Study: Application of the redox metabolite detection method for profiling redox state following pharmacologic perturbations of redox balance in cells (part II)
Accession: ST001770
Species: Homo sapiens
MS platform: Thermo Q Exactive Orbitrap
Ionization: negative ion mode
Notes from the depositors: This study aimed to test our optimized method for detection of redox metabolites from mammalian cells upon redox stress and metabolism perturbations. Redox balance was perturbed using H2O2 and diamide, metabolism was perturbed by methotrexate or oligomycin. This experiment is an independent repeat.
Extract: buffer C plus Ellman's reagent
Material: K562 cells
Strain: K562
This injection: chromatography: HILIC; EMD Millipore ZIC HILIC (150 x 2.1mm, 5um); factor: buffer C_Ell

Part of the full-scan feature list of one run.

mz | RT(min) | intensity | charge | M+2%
184.986 | 11.41 | 7.2e6 | 1 | -
133.014 | 11.44 | 1.5e6 | - | -
165.020 | 11.48 | 2.7e6 | - | -
89.024 | 11.48 | 1.1e6 | 1 | -
128.035 | 11.51 | 1.4e6 | - | -
118.999 | 11.51 | 1.2e6 | 1 | -
94.981 | 11.51 | 1.1e6 | - | -
166.975 | 11.73 | 5.5e6 | 1 | 6
78.959 | 11.73 | 1.6e6 | - | -
91.022 | 11.73 | 1.3e6 | - | -
334.958 | 11.73 | 1.2e6 | 1 | 2
165.041 | 11.84 | 2.7e6 | 1 | -
209.031 | 11.84 | 1.8e6 | 1 | -
88.988 | 11.88 | 3.4e6 | 1 | -
504.931 | 11.99 | 3.3e6 | 1 | 14
251.962 | 12.01 | 1.8e6 | 2 | -
96.960 | 12.02 | 2.9e7 | 1 | 6
482.961 | 12.02 | 1.3e7 | 1 | 4
194.928 | 12.06 | 2.5e7 | 1 | 9
402.996 | 12.06 | 1.1e6 | 1 | 3
216.910 | 12.10 | 1.7e6 | - | -
338.989 | 12.21 | 7.2e6 | 1 | 3
128.035 | 12.21 | 1.8e6 | - | -
91.022 | 12.21 | 1.3e6 | - | -
216.981 | 12.24 | 1.2e6 | 1 | 4
481.978 | 12.35 | 2.9e6 | 1 | 3
191.020 | 12.39 | 1.4e7 | - | -
123.999 | 12.60 | 4.5e6 | - | -
108.004 | 12.60 | 2.3e6 | - | -
106.996 | 12.64 | 7.9e6 | - | -
155.993 | 12.64 | 1.9e6 | - | -
128.035 | 12.64 | 1.5e6 | - | -
122.991 | 12.68 | 2.9e6 | 1 | 23
91.022 | 12.68 | 1.2e6 | - | -
197.975 | 12.68 | 1.2e6 | - | -
152.989 | 12.71 | 8.3e6 | 1 | 5
108.004 | 12.71 | 3.5e6 | 1 | -
110.991 | 12.71 | 1.4e6 | - | -
418.963 | 12.73 | 1.2e6 | - | -
197.987 | 12.75 | 4.6e8 | 1 | 5
153.997 | 12.75 | 5.1e7 | 1 | 4
106.996 | 12.75 | 9.0e6 | 1 | 5
123.999 | 12.75 | 6.4e6 | 1 | 4
151.994 | 12.75 | 2.8e6 | - | -
198.986 | 12.75 | 2.4e6 | - | -
219.969 | 12.75 | 1.1e6 | 1 | -
197.996 | 12.79 | 3.0e6 | 1 | -
197.994 | 12.79 | 2.2e6 | 1 | -
213.982 | 12.79 | 1.9e6 | - | -
197.999 | 12.79 | 1.3e6 | - | -
579.029 | 12.97 | 3.2e6 | 1 | 5
521.984 | 13.04 | 1.7e6 | - | -
96.970 | 13.11 | 1.1e6 | - | -
91.022 | 13.40 | 1.2e6 | 1 | -
145.098 | 13.51 | 2.1e6 | 1 | -
165.020 | 13.55 | 2.2e6 | 1 | -
320.063 | 13.59 | 7.7e6 | 1 | 2
302.052 | 13.59 | 3.1e6 | 1 | 2
91.022 | 13.66 | 1.1e6 | - | -
173.105 | 14.13 | 4.9e7 | 1 | -
131.083 | 14.13 | 9.4e6 | - | -
521.328 | 14.13 | 4.3e6 | 1 | 2
347.217 | 14.13 | 2.8e6 | 1 | -
369.199 | 14.13 | 2.6e6 | 1 | -
695.444 | 14.13 | 1.8e6 | 1 | 7
128.035 | 14.20 | 1.2e6 | - | -
91.022 | 14.24 | 1.2e6 | - | -
195.087 | 14.31 | 1.1e6 | 1 | -
128.035 | 14.71 | 1.1e6 | - | -
91.022 | 15.59 | 1.1e6 | - | -
410.961 | 15.62 | 4.7e6 | 1 | 8
140.978 | 18.87 | 1.1e7 | - | -
401.872 | 18.94 | 1.7e6 | - | -
100.986 | 18.97 | 2.3e7 | 1 | -
206.950 | 18.97 | 1.3e7 | - | -
140.978 | 18.97 | 1.1e7 | - | -
718.765 | 18.97 | 2.2e6 | - | -
559.816 | 18.97 | 2.0e6 | 1 | -
272.922 | 18.97 | 1.2e6 | - | -
400.868 | 18.99 | 4.0e7 | - | -
612.799 | 18.99 | 9.6e6 | 1 | 5
685.779 | 18.99 | 1.6e6 | - | -
579.812 | 18.99 | 1.5e6 | 1 | -
665.781 | 18.99 | 1.4e6 | - | -
228.932 | 19.01 | 7.5e7 | 1 | 2
188.939 | 19.01 | 7.1e7 | 1 | 1
122.968 | 19.01 | 5.2e7 | 1 | -
334.896 | 19.01 | 4.3e7 | 1 | 2
294.904 | 19.01 | 4.3e7 | 1 | 2
162.960 | 19.01 | 3.2e7 | - | -
440.861 | 19.01 | 1.9e7 | 1 | 3
347.886 | 19.01 | 1.2e7 | 1 | -
506.832 | 19.01 | 1.0e7 | 1 | -
367.882 | 19.01 | 1.0e7 | 1 | -
166.958 | 19.01 | 9.4e6 | - | -
268.924 | 19.01 | 8.6e6 | 1 | 2
312.914 | 19.01 | 6.4e6 | 1 | 2
824.729 | 19.01 | 5.6e6 | 1 | 5
546.825 | 19.01 | 5.4e6 | 1 | 3
184.968 | 19.01 | 4.5e6 | - | -
